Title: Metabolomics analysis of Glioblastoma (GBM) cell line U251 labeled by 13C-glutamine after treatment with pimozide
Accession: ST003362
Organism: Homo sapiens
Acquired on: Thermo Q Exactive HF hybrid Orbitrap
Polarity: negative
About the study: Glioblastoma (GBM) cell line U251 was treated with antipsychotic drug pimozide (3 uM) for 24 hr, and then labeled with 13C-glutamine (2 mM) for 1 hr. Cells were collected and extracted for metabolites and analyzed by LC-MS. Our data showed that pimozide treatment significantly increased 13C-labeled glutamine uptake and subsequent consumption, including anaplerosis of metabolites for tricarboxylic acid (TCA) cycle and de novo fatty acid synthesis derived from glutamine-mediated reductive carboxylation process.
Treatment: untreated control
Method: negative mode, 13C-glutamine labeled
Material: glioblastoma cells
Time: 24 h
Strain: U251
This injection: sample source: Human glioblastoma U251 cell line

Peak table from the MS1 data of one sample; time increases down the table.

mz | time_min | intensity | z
117.019 | 9.13 | 4.6e5 | -
147.030 | 9.13 | 3.6e5 | 1
119.035 | 9.13 | 2.4e5 | -
161.046 | 9.13 | 2.1e5 | -
115.004 | 9.13 | 2.0e5 | -
129.019 | 9.13 | 2.5e5 | -
173.045 | 9.13 | 1.9e5 | -
175.061 | 9.13 | 1.5e5 | -
216.088 | 9.14 | 6.8e5 | -
312.095 | 9.14 | 7.7e5 | 1
329.085 | 9.14 | 2.1e5 | 1
117.056 | 9.14 | 1.7e5 | -
302.966 | 9.18 | 5.5e5 | 1
267.073 | 9.18 | 4.4e5 | -
282.084 | 9.18 | 8.9e5 | 1
652.171 | 9.18 | 2.4e5 | 1
60.016 | 9.25 | 2.3e5 | -
292.070 | 9.35 | 7.0e5 | 1
256.093 | 9.35 | 1.6e5 | -
245.114 | 9.38 | 1.7e5 | -
145.051 | 9.39 | 3.7e5 | 1
142.982 | 9.39 | 8.4e5 | -
260.059 | 9.39 | 3.6e5 | 1
232.059 | 9.39 | 1.2e6 | 1
195.013 | 9.39 | 5.0e5 | -
96.976 | 9.39 | 3.4e5 | -
190.018 | 9.39 | 3.4e5 | -
297.026 | 9.39 | 1.5e5 | -
147.045 | 9.39 | 4.1e5 | 1
156.998 | 9.39 | 3.0e5 | -
248.033 | 9.40 | 1.7e5 | -
338.037 | 9.40 | 4.5e5 | -
246.074 | 9.40 | 2.6e5 | -
269.012 | 9.40 | 1.7e5 | -
228.980 | 9.42 | 1.3e6 | -
232.924 | 9.42 | 3.8e5 | -
229.981 | 9.42 | 1.5e5 | -
144.978 | 9.42 | 8.2e5 | -
176.949 | 9.43 | 4.4e5 | -
309.112 | 9.48 | 1.9e5 | 1
